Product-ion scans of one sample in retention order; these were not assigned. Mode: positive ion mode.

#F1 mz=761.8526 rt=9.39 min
[117.097 385]; [175.136 263]; [233.179 226]; [757.522 301]; [758.022 6293]; [758.524 9999]; [759.025 3952]; [759.525 1738];
[759.858 373]; [760.029 377]; [760.189 255]

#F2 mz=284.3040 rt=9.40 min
[69.074 2477]; [70.070 3147]; [81.074 1883]; [83.092 4360]; [84.086 6994]; [97.106 1870]; [98.102 1725]; [228.895 1146];
[230.871 1159]; [266.288 9999]; [267.292 1725]

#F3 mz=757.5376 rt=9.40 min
[99.085 3655]; [115.080 4356]; [117.096 9999]; [157.126 2886]; [175.137 8160]; [186.129 4997]; [233.178 3419]; [389.253 6051];
[447.292 5807]; [505.336 5781]; [563.381 4227]; [621.418 4387]; [679.457 4844]; [737.504 4600]

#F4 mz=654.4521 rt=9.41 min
[89.066 6928]; [99.085 4114]; [115.080 6814]; [117.095 8693]; [133.088 7325]; [175.135 8554]; [233.178 7697]; [389.252 6768];
[393.211 6675]; [438.291 6251]; [447.293 5813]; [621.418 5255]; [651.411 9999]; [651.746 4346]

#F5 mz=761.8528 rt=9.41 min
[99.086 220]; [108.091 260]; [117.095 336]; [757.526 274]; [758.024 6630]; [758.524 9999]; [759.026 4025]; [759.525 1720];
[759.861 260]; [760.030 223]

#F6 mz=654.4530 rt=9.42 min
[99.085 3921]; [108.090 3096]; [115.080 2958]; [117.095 9999]; [133.089 5147]; [157.125 3372]; [175.133 3131]; [233.178 3750];
[389.252 3325]; [393.215 3783]; [447.291 4128]; [505.335 4907]; [563.376 4516]; [652.082 3658]

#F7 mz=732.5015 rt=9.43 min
[87.049 4211]; [99.085 3077]; [108.091 5564]; [115.080 4815]; [117.095 9999]; [137.112 4311]; [157.127 5337]; [166.132 3622];
[175.138 6306]; [233.176 4059]; [282.284 3703]; [554.516 8039]; [729.236 3508]; [729.487 4914]

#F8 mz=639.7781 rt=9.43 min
[87.049 2939]; [99.085 2500]; [115.080 3279]; [117.095 5759]; [133.091 3075]; [175.139 3843]; [389.256 3007]; [447.297 2977];
[563.384 2500]; [636.413 1917]; [637.427 9110]; [637.683 9999]; [637.938 4981]; [638.176 2929]

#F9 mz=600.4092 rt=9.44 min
[99.086 6564]; [115.081 3860]; [117.096 7808]; [175.137 9999]; [233.182 4763]; [331.214 3990]; [389.259 7720]; [419.226 4075];
[447.292 5918]; [448.297 4418]; [453.280 4763]; [563.376 4462]; [580.719 4803]; [598.891 7680]

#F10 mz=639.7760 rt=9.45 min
[87.048 2294]; [99.086 2636]; [108.090 3158]; [115.080 3849]; [117.096 4799]; [133.091 2332]; [157.125 2404]; [175.138 4503];
[389.254 3002]; [563.376 2434]; [637.424 5600]; [637.678 9999]; [637.934 6743]; [638.182 3910]

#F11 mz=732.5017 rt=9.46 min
[87.049 4504]; [108.091 9999]; [115.080 5697]; [117.095 9060]; [133.089 3441]; [137.110 2778]; [157.127 4530]; [175.137 7476];
[233.176 4935]; [447.294 4069]; [505.340 3070]; [621.417 3025]; [729.234 3494]; [729.488 5327]

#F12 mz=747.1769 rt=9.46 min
[115.079 258]; [117.095 630]; [175.138 357]; [233.178 315]; [331.210 258]; [389.254 597]; [447.296 630]; [505.335 446];
[563.375 463]; [621.423 510]; [679.458 254]; [744.848 7616]; [745.181 9999]; [745.517 6244]

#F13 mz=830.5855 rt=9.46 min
[99.086 2796]; [117.096 7673]; [157.107 3026]; [157.128 2599]; [175.136 5371]; [233.180 3417]; [778.873 4039]; [779.193 4292];
[779.541 2543]; [827.565 5246]; [827.902 9999]; [828.235 8488]; [828.567 4083]; [828.906 2738]

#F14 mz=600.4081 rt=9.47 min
[79.069 2648]; [87.051 2714]; [115.082 4371]; [117.096 9999]; [133.089 5100]; [175.138 2846]; [184.891 2846]; [313.209 2914];
[371.245 2682]; [389.251 2846]; [447.293 6654]; [569.902 2714]; [576.051 2616]; [598.882 2814]

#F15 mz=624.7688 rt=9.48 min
[117.096 236]; [393.974 258]; [455.992 205]; [475.995 242]; [477.990 464]; [540.008 1199]; [558.018 359]; [622.030 9999];
[623.033 1898]

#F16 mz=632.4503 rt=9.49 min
[99.086 2551]; [115.080 4082]; [117.096 6401]; [157.127 4858]; [175.137 6708]; [363.203 2724]; [389.255 4499]; [447.294 7153];
[505.338 4660]; [563.381 2861]; [629.413 9999]; [629.746 9618]; [630.078 9628]; [630.412 2837]

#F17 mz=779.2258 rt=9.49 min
[87.049 3529]; [108.089 3235]; [117.096 5819]; [157.126 2849]; [175.138 5112]; [186.129 3447]; [447.295 3759]; [621.417 3171];
[693.985 2931]; [775.507 3309]; [776.175 7243]; [776.514 9999]; [776.851 6388]; [777.180 2894]

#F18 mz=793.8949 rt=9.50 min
[99.085 3945]; [115.081 5219]; [117.095 9999]; [157.126 4461]; [175.136 6410]; [186.130 3833]; [233.178 4315]; [438.290 3833];
[489.326 3897]; [505.339 4347]; [741.480 4958]; [790.535 4219]; [790.849 6570]; [791.188 6360]

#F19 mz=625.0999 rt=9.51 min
[117.095 202]; [475.996 223]; [477.992 417]; [540.007 1014]; [558.018 401]; [622.030 9999]; [623.033 1788]

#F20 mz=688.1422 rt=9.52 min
[87.048 3463]; [115.080 2161]; [117.095 4082]; [133.091 3981]; [157.128 2300]; [175.136 4692]; [405.249 2198]; [684.961 6926];
[685.211 9999]; [685.457 8829]; [685.717 8155]; [685.771 6779]; [686.106 2816]; [686.441 2465]

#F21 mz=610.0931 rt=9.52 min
[87.049 5614]; [108.091 7479]; [115.082 3685]; [117.096 9999]; [133.093 4692]; [137.112 3620]; [157.128 5397]; [175.136 5596];
[319.176 4146]; [389.252 6232]; [447.297 6273]; [493.304 5329]; [505.333 7502]; [563.375 6910]

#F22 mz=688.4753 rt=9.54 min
[89.065 2603]; [115.081 2782]; [117.097 4754]; [133.089 2836]; [175.137 2584]; [395.258 2045]; [419.264 2063]; [684.962 4747];
[685.214 8180]; [685.458 9999]; [685.717 4304]; [685.779 3730]; [685.965 2972]; [686.109 2332]

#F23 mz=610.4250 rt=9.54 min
[87.049 9999]; [108.091 5798]; [117.096 8847]; [133.090 4264]; [157.126 4513]; [233.179 4513]; [331.211 5439]; [389.251 8166];
[435.256 4694]; [439.278 5483]; [447.297 8058]; [448.300 3882]; [505.336 5843]; [563.380 6206]

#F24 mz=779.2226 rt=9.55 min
[99.085 3471]; [117.096 9107]; [157.128 5549]; [175.138 9038]; [186.128 4107]; [233.179 4879]; [389.252 6269]; [447.296 9999];
[505.337 9705]; [563.376 9654]; [621.419 5969]; [679.460 5541]; [737.504 5129]; [776.511 3788]

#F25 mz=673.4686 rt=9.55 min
[115.079 3237]; [117.095 6333]; [175.136 6123]; [405.249 3177]; [419.263 3809]; [670.449 4147]; [670.701 6213]; [670.758 4884];
[670.952 5551]; [671.095 5887]; [671.207 3237]; [671.430 6263]; [671.765 3167]; [671.941 9999]

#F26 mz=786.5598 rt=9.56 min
[99.085 3751]; [117.096 9999]; [157.126 5200]; [175.136 7602]; [389.253 5691]; [447.293 7139]; [505.334 6996]; [563.376 7828];
[621.418 4540]; [679.458 7208]; [732.150 3995]; [737.500 5988]; [766.174 4755]; [766.504 3914]

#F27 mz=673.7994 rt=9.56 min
[87.049 2713]; [115.082 2826]; [117.095 5518]; [133.090 5056]; [175.136 4737]; [391.231 2568]; [393.211 2652]; [670.701 4636];
[670.764 4120]; [670.949 3011]; [671.096 2497]; [671.432 5065]; [671.936 6660]; [672.185 9999]

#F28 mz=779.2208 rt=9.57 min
[99.086 3356]; [117.095 6256]; [157.108 3067]; [157.126 4365]; [175.137 7034]; [186.128 3614]; [233.178 4135]; [389.254 8299];
[447.293 9999]; [505.336 8679]; [563.378 7288]; [621.424 6340]; [679.458 6340]; [737.503 6057]

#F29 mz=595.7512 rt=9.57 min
[99.086 5472]; [108.090 3881]; [117.097 9999]; [157.107 3855]; [175.137 6791]; [233.177 4042]; [333.192 3990]; [347.206 4340];
[389.251 9112]; [447.299 4071]; [449.276 4042]; [505.337 6629]; [563.377 5122]; [565.358 4042]

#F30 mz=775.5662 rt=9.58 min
[117.095 9462]; [157.109 4687]; [157.126 6025]; [175.137 8471]; [186.129 5483]; [233.178 4797]; [389.252 9076]; [447.295 9999];
[505.334 8227]; [563.380 8227]; [621.418 6606]; [679.460 7475]; [717.809 4558]; [737.509 6230]

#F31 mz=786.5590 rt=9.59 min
[117.096 9999]; [157.108 4439]; [157.127 5136]; [175.137 7998]; [186.128 4345]; [389.253 8130]; [447.294 9547]; [505.338 9991];
[563.378 8706]; [621.419 7616]; [679.457 4622]; [737.503 4482]; [766.174 3804]; [766.505 4345]

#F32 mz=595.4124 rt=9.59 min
[99.085 3264]; [108.091 3934]; [117.096 8701]; [157.125 3680]; [388.240 3332]; [389.249 7060]; [391.233 3472]; [446.292 7266];
[447.293 9999]; [448.294 3285]; [449.272 3934]; [505.332 5556]; [563.373 6015]; [592.392 3332]

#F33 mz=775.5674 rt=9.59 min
[115.080 3169]; [117.095 9999]; [157.109 3674]; [157.127 4357]; [175.138 8290]; [186.128 3403]; [233.177 4101]; [389.254 8383];
[447.294 9525]; [505.336 6586]; [563.379 5517]; [621.418 5756]; [679.462 5805]; [737.502 4052]

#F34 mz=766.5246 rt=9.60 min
[87.049 1130]; [99.085 1016]; [108.090 1287]; [115.081 995]; [117.096 2246]; [137.111 791]; [157.127 1144]; [166.133 473];
[175.137 1856]; [233.178 1136]; [505.337 414]; [764.194 7558]; [764.530 9999]; [764.862 7862]

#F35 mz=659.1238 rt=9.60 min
[115.080 5414]; [117.096 9999]; [133.089 4722]; [157.127 6284]; [175.136 6662]; [233.181 6166]; [347.210 3934]; [389.255 7033];
[419.266 4031]; [447.292 3794]; [477.303 3794]; [535.341 3736]; [653.412 4071]; [656.087 3855]

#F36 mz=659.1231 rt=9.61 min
[87.048 2626]; [99.086 2773]; [108.090 4212]; [115.080 4612]; [117.096 9999]; [175.136 5413]; [177.115 3776]; [233.176 4807];
[389.252 2530]; [407.224 3136]; [447.290 2458]; [507.316 2725]; [563.383 3365]; [656.079 2688]

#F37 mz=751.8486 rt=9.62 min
[87.049 3591]; [89.065 3843]; [99.085 6514]; [108.092 4661]; [115.080 5533]; [117.096 9999]; [133.091 7213]; [175.137 7287];
[177.118 5030]; [233.178 4509]; [505.326 3576]; [697.457 4184]; [697.784 5577]; [711.961 3739]

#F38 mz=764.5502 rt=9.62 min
[99.085 4349]; [108.090 5950]; [115.079 6922]; [117.096 9095]; [137.112 3512]; [157.126 5460]; [175.136 8773]; [233.178 4564];
[438.289 3470]; [760.828 6026]; [761.167 8799]; [761.498 9999]; [761.835 5925]; [762.166 3138]

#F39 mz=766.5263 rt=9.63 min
[87.049 298]; [99.085 521]; [108.091 877]; [115.079 809]; [117.095 1079]; [137.111 684]; [157.126 693]; [175.137 1028];
[233.178 749]; [737.499 369]; [751.496 319]; [764.195 7636]; [764.530 9999]; [764.865 6845]

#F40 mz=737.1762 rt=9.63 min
[99.085 5366]; [117.096 9999]; [157.125 3870]; [175.138 5513]; [233.179 5214]; [438.292 6164]; [447.295 5066]; [467.311 4252];
[496.334 4018]; [696.223 3925]; [734.134 5132]; [734.468 4820]; [734.799 3884]; [735.493 5432]

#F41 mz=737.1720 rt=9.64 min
[99.085 7081]; [115.079 6602]; [117.095 9999]; [133.090 9011]; [157.125 4691]; [175.136 5199]; [177.116 5407]; [380.248 4977];
[467.315 8360]; [682.782 4419]; [683.113 4674]; [695.968 5807]; [696.221 5278]; [696.466 4817]

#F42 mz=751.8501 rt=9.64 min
[87.050 5189]; [99.085 6459]; [108.090 5607]; [115.080 5662]; [117.096 9999]; [133.090 4079]; [157.125 6772]; [175.137 6992];
[177.119 4733]; [233.177 5502]; [447.296 4535]; [505.338 4562]; [563.374 4365]; [697.795 3936]

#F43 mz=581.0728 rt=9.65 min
[81.035 3280]; [87.051 3852]; [99.084 3318]; [108.089 3483]; [117.095 9999]; [175.138 4263]; [313.201 6355]; [389.254 5903];
[447.288 5616]; [505.338 3400]; [535.346 3934]; [563.375 5123]; [579.319 3606]; [579.374 4140]

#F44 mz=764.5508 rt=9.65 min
[99.085 1739]; [108.090 2385]; [117.096 4652]; [157.123 2082]; [175.137 4983]; [233.177 2448]; [409.273 2184]; [707.804 1747];
[737.497 1716]; [760.832 6894]; [761.164 9999]; [761.500 9096]; [761.834 5031]; [762.165 2730]

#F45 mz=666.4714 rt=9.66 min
[99.085 3996]; [117.095 7680]; [133.090 4253]; [175.138 6049]; [389.250 6659]; [447.284 6367]; [505.324 5239]; [644.099 9623];
[644.432 9223]; [644.768 6327]; [663.431 9999]; [663.765 5117]; [664.095 6391]; [664.438 4411]

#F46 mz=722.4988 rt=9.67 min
[99.086 6317]; [115.080 5032]; [117.095 9999]; [133.091 9815]; [157.127 6490]; [175.137 6938]; [639.392 3593]; [667.460 3623];
[668.435 5620]; [718.980 3407]; [719.465 6392]; [719.795 8946]; [720.126 5248]; [720.472 3731]

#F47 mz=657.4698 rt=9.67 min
[115.079 2269]; [117.095 4094]; [133.090 2531]; [175.135 2649]; [389.255 2971]; [421.242 1940]; [447.293 4509]; [505.336 2751];
[563.386 2037]; [621.419 1927]; [653.765 2514]; [654.098 9999]; [654.433 9530]; [654.765 2361]

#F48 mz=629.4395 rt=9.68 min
[108.090 1379]; [115.080 1724]; [117.095 3434]; [157.127 2229]; [175.137 2975]; [377.219 1651]; [389.253 2367]; [447.290 1764];
[563.378 1419]; [626.429 2209]; [626.677 3128]; [626.922 1838]; [627.179 1487]; [627.910 9999]

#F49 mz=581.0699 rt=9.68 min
[117.095 8411]; [164.924 5486]; [175.131 5486]; [389.256 9999]; [447.300 6034]; [579.158 8780]; [579.377 7561]

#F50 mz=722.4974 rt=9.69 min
[87.047 5586]; [99.086 6354]; [115.080 7331]; [117.095 8176]; [133.090 9999]; [157.127 7217]; [175.137 7272]; [177.117 6486];
[447.295 3513]; [668.114 3666]; [668.435 6870]; [668.779 4317]; [707.470 3684]; [719.461 8715]

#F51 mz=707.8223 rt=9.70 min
[87.048 4002]; [99.085 6356]; [115.081 4558]; [117.096 9592]; [133.089 5210]; [157.125 6356]; [175.138 7582]; [177.116 4309];
[463.288 4098]; [482.317 4385]; [653.422 6377]; [653.765 4233]; [705.122 9999]; [705.463 6895]

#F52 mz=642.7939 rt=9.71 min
[99.085 2285]; [117.095 3650]; [157.126 2292]; [175.136 3005]; [389.252 3161]; [447.295 3889]; [505.333 3310]; [563.380 2363];
[621.413 2097]; [639.087 2402]; [639.421 9999]; [639.757 7714]; [640.095 2661]; [640.431 2629]

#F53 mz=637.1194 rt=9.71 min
[117.096 9999]; [133.089 4896]; [157.128 4067]; [175.137 5179]; [380.247 4883]; [389.250 5373]; [432.269 3882]; [447.294 5835];
[461.294 4114]; [493.300 4139]; [505.337 5458]; [621.422 4017]; [634.086 6519]; [635.418 6067]

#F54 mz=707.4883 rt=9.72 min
[87.050 5131]; [89.065 6814]; [99.084 8725]; [108.091 5377]; [115.082 5962]; [117.095 9656]; [133.090 8101]; [175.137 9999];
[417.265 4846]; [419.262 5926]; [447.293 4920]; [653.428 9103]; [653.759 5149]; [704.786 5658]

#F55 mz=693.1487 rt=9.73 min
[99.085 5769]; [108.091 5202]; [117.096 8651]; [133.089 4705]; [157.126 5106]; [175.138 5752]; [177.118 4896]; [395.253 4154];
[405.253 4059]; [463.288 4592]; [690.461 9999]; [690.783 7696]; [690.978 4685]; [691.466 5733]

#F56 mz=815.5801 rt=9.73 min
[108.090 4110]; [117.095 8008]; [175.137 7142]; [447.293 5180]; [505.334 4869]; [563.379 5021]; [621.419 5698]; [737.510 4269];
[764.194 7238]; [764.528 9999]; [764.865 5438]; [812.894 8629]; [813.223 8071]; [813.558 8337]

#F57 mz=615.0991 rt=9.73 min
[87.049 9835]; [99.086 5390]; [117.095 9999]; [137.113 5983]; [175.135 7593]; [331.205 5226]; [389.253 7593]; [391.232 5036];
[405.250 5298]; [433.281 6478]; [447.298 8320]; [505.333 6714]; [507.313 5177]; [563.374 5154]

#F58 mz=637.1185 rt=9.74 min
[117.097 8951]; [175.137 7818]; [313.200 7203]; [371.241 6522]; [380.245 6293]; [389.257 9999]; [432.270 6113]; [447.296 7563];
[490.311 6136]; [505.337 6725]; [563.378 7773]; [614.751 8336]; [615.084 9770]; [635.410 6384]

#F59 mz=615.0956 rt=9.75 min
[87.050 5345]; [99.083 3940]; [108.090 4694]; [117.096 9999]; [157.127 4947]; [175.136 7007]; [233.178 3687]; [389.258 4501];
[391.229 4102]; [447.295 6131]; [449.273 3659]; [475.306 3865]; [505.337 6352]; [563.377 6620]

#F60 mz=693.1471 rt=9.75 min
[108.091 4641]; [115.079 4343]; [117.096 9999]; [133.089 5617]; [157.126 8759]; [175.136 6853]; [389.252 4455]; [447.291 4641];
[639.089 4550]; [639.416 4287]; [690.467 5842]; [690.784 4887]; [690.977 5056]; [691.446 4904]

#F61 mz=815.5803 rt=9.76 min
[117.095 6003]; [175.137 5223]; [186.127 4431]; [447.295 4860]; [505.335 5040]; [563.378 5536]; [621.417 5797]; [679.460 4820];
[737.504 5550]; [764.191 5275]; [764.527 7812]; [812.891 6281]; [813.227 9999]; [813.559 7656]

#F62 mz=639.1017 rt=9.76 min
[115.080 1617]; [117.095 3382]; [157.126 1413]; [175.136 1657]; [371.244 1791]; [389.254 2390]; [409.269 1382]; [447.294 2830];
[505.335 2042]; [563.377 1586]; [614.747 2293]; [615.078 1816]; [615.418 1489]; [637.429 9999]

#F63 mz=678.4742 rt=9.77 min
[87.049 1829]; [115.078 2349]; [117.095 4081]; [133.089 3268]; [175.137 2861]; [395.251 1867]; [674.712 1920]; [674.955 2717];
[675.440 4955]; [675.688 9999]; [675.764 2199]; [675.939 7369]; [676.194 3394]; [676.445 3146]

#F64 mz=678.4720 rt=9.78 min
[99.086 3065]; [108.091 2737]; [117.096 6984]; [133.092 2956]; [157.128 3586]; [175.137 4232]; [233.179 3147]; [453.298 2527];
[674.958 2463]; [675.438 9999]; [675.690 9111]; [675.940 7738]; [676.191 6695]; [676.450 3523]

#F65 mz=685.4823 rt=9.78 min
[115.081 3056]; [117.095 5881]; [133.090 4029]; [175.138 5313]; [447.287 4178]; [476.303 2994]; [505.331 4178]; [629.421 4171];
[629.760 6026]; [663.776 3422]; [682.431 3155]; [682.778 7531]; [683.113 9999]; [683.447 8423]

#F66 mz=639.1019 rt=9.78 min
[117.096 1438]; [175.134 927]; [313.200 1055]; [371.242 908]; [389.256 1159]; [438.288 1079]; [447.292 1178]; [505.336 1017];
[563.374 936]; [614.747 1883]; [615.081 2583]; [615.415 1069]; [621.419 1088]; [637.433 9999]

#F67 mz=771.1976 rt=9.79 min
[115.079 6727]; [117.097 9999]; [157.127 6905]; [175.138 7854]; [233.176 7701]; [402.264 5978]; [409.270 7054]; [431.284 9221];
[431.790 5556]; [438.293 7461]; [460.803 6483]; [467.308 5294]; [489.330 6679]; [525.348 6207]

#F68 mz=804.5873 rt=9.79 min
[117.096 9315]; [157.107 3591]; [175.137 6240]; [389.254 8017]; [447.296 8651]; [505.337 7333]; [563.377 6874]; [621.417 4821];
[679.462 5361]; [779.197 3759]; [795.543 5014]; [800.865 9999]; [801.204 6752]; [801.537 3735]

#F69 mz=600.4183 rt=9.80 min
[108.089 3749]; [115.081 4770]; [117.095 9999]; [157.126 3650]; [175.136 7376]; [347.206 4282]; [366.237 5306]; [380.247 4089];
[389.253 8468]; [405.246 4331]; [447.299 9177]; [448.299 4697]; [505.332 7227]; [563.384 6498]

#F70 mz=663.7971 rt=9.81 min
[87.050 5943]; [89.065 5044]; [108.090 7751]; [115.079 7362]; [117.096 9999]; [133.089 4629]; [137.111 5350]; [157.127 6338];
[175.136 5976]; [389.250 4774]; [505.339 4056]; [521.331 4109]; [653.416 3984]; [661.433 5008]

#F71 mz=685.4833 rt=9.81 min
[115.080 5054]; [117.096 7854]; [144.083 4706]; [175.137 7098]; [389.246 8456]; [447.280 6501]; [505.336 7618]; [563.372 6085];
[663.444 8204]; [663.778 9999]; [664.116 5054]; [682.781 7458]; [683.113 8276]; [683.453 7088]

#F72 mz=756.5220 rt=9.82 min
[117.096 8126]; [175.137 7025]; [380.252 6225]; [389.254 4656]; [409.269 6424]; [438.290 7439]; [447.295 4379]; [467.312 9999];
[467.811 4371]; [496.334 4629]; [525.353 6596]; [554.373 4906]; [754.505 4516]; [755.008 4379]

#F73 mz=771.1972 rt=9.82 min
[99.086 3989]; [117.096 9999]; [157.127 3921]; [175.136 6628]; [431.280 5727]; [433.274 3989]; [438.291 5007]; [460.307 4659];
[467.314 6240]; [489.323 5047]; [496.333 4243]; [518.343 5596]; [563.380 5366]; [716.809 3963]

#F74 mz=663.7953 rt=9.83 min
[87.050 5119]; [99.086 5269]; [108.090 4142]; [115.079 3426]; [117.094 9999]; [133.089 5522]; [157.127 3903]; [175.137 6900];
[233.179 6363]; [363.203 3691]; [389.253 7668]; [447.298 4405]; [505.336 3879]; [563.378 3626]

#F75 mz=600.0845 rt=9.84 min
[117.096 9999]; [331.211 3691]; [371.238 3739]; [389.255 4976]; [445.280 2858]; [447.295 8148]; [448.302 3787]; [482.314 2976];
[487.342 3024]; [505.333 3621]; [511.336 2810]; [563.377 2881]; [597.315 2858]; [598.392 3762]

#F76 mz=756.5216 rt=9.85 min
[117.096 7245]; [175.136 7782]; [380.249 7093]; [389.253 4595]; [409.271 9421]; [438.291 8554]; [447.294 4644]; [467.313 8554];
[467.814 6577]; [496.330 9999]; [505.336 4554]; [525.355 6486]; [554.372 4706]; [755.004 5705]

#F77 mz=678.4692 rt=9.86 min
[117.096 9016]; [175.136 6504]; [177.116 4802]; [389.252 7760]; [409.266 4508]; [447.291 9999]; [483.302 4789]; [505.337 8163];
[512.330 4508]; [563.379 6449]; [621.413 5625]; [653.417 4495]; [674.958 7936]; [675.452 4668]

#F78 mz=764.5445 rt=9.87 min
[117.095 6869]; [175.137 8564]; [233.177 6251]; [409.269 6588]; [438.292 9304]; [447.297 8150]; [467.311 9453]; [496.334 9999];
[525.352 6123]; [554.374 5720]; [737.506 9652]; [741.487 6884]; [741.831 7869]; [742.160 6276]

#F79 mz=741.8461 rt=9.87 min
[87.050 2779]; [99.084 5059]; [108.090 2287]; [115.078 1834]; [117.095 9999]; [133.091 2904]; [157.129 3793]; [175.138 6119];
[403.249 2432]; [446.282 2374]; [687.472 2104]; [687.779 2895]; [688.126 2393]; [739.506 2074]

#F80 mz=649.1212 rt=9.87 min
[87.049 5499]; [99.085 5272]; [108.092 5664]; [115.080 5804]; [117.095 9999]; [157.127 5707]; [175.137 6127]; [233.177 4098];
[377.220 4349]; [389.254 6587]; [447.293 8548]; [505.339 5272]; [563.382 4112]; [647.440 5272]

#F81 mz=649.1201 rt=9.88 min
[87.050 4425]; [99.084 4311]; [108.091 3658]; [115.079 3693]; [117.095 9999]; [157.126 3510]; [175.137 6049]; [233.179 4332];
[389.251 5007]; [435.257 3476]; [447.293 7808]; [505.334 6356]; [563.380 3772]; [621.419 5510]

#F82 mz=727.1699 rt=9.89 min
[99.086 5725]; [117.096 9999]; [157.128 6839]; [175.135 7206]; [177.117 5309]; [463.290 7280]; [483.311 6121]; [672.775 6270];
[673.107 7453]; [678.119 6938]; [684.959 5601]; [685.213 5284]; [685.455 5507]; [695.457 6443]

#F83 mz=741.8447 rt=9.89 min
[87.049 5685]; [99.086 3772]; [108.090 4848]; [115.080 6151]; [117.094 9999]; [133.091 4303]; [157.126 5517]; [175.137 7820];
[233.179 4333]; [490.312 3138]; [687.782 4880]; [709.474 3244]; [726.814 3379]; [739.488 3940]

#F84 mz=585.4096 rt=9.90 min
[108.092 6417]; [117.094 9753]; [233.178 5913]; [389.250 6228]; [402.258 8304]; [433.281 9999]; [447.304 5535]; [505.327 8808];
[516.909 5094]; [563.379 5913]; [582.384 6477]; [583.603 5283]; [583.887 5661]

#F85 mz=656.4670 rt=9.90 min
[117.096 6542]; [175.136 4724]; [380.254 3925]; [389.249 4943]; [403.254 3903]; [432.274 3852]; [447.292 6220]; [461.295 5151];
[490.316 4060]; [563.385 4248]; [653.428 7187]; [653.677 9999]; [653.921 4819]; [654.436 5283]

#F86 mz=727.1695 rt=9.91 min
[87.050 7841]; [99.084 9999]; [117.096 9831]; [133.089 6087]; [144.080 4834]; [157.129 6775]; [175.137 5141]; [425.267 5451];
[621.415 7746]; [672.780 8171]; [685.216 7536]; [712.475 5354]; [724.473 5023]; [725.484 5212]

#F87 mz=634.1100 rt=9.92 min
[108.091 3176]; [117.095 3249]; [157.127 2468]; [175.138 3263]; [233.179 1894]; [389.251 2661]; [447.293 2629]; [505.338 2181];
[563.381 1921]; [631.411 6403]; [631.665 9999]; [631.915 6212]; [632.167 3819]; [632.428 1816]

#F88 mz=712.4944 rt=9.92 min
[87.050 6419]; [89.065 4052]; [99.087 4095]; [115.079 4772]; [117.096 9999]; [133.090 5535]; [175.138 4854]; [347.207 4404];
[432.273 5081]; [658.101 6852]; [709.471 4918]; [710.134 4011]; [710.475 5265]; [710.983 5758]

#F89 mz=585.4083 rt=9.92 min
[80.955 8151]; [82.952 6721]; [108.090 6637]; [117.096 6972]; [157.129 7896]; [284.813 8988]; [313.199 8398]; [375.242 9075];
[389.262 7474]; [447.293 8231]; [505.340 8318]; [583.392 9999]; [583.891 6553]

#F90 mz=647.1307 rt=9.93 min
[117.096 2403]; [157.127 1499]; [175.136 2246]; [389.255 2295]; [409.270 2019]; [447.292 2438]; [505.336 2629]; [563.377 1835];
[621.420 1594]; [643.430 2189]; [643.761 9716]; [644.096 9999]; [644.428 3420]; [644.766 3032]

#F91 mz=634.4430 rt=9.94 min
[87.049 5026]; [99.086 3950]; [108.091 4640]; [117.095 6675]; [175.137 7220]; [389.252 5534]; [446.288 3758]; [447.291 8539];
[505.334 5958]; [563.381 4172]; [631.410 8875]; [631.662 9999]; [631.915 6931]; [632.166 4411]

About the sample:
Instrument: impact
Run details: run type: pooled QC; method: LC-MS C18 positive ESI, maXis Impact
MassIVE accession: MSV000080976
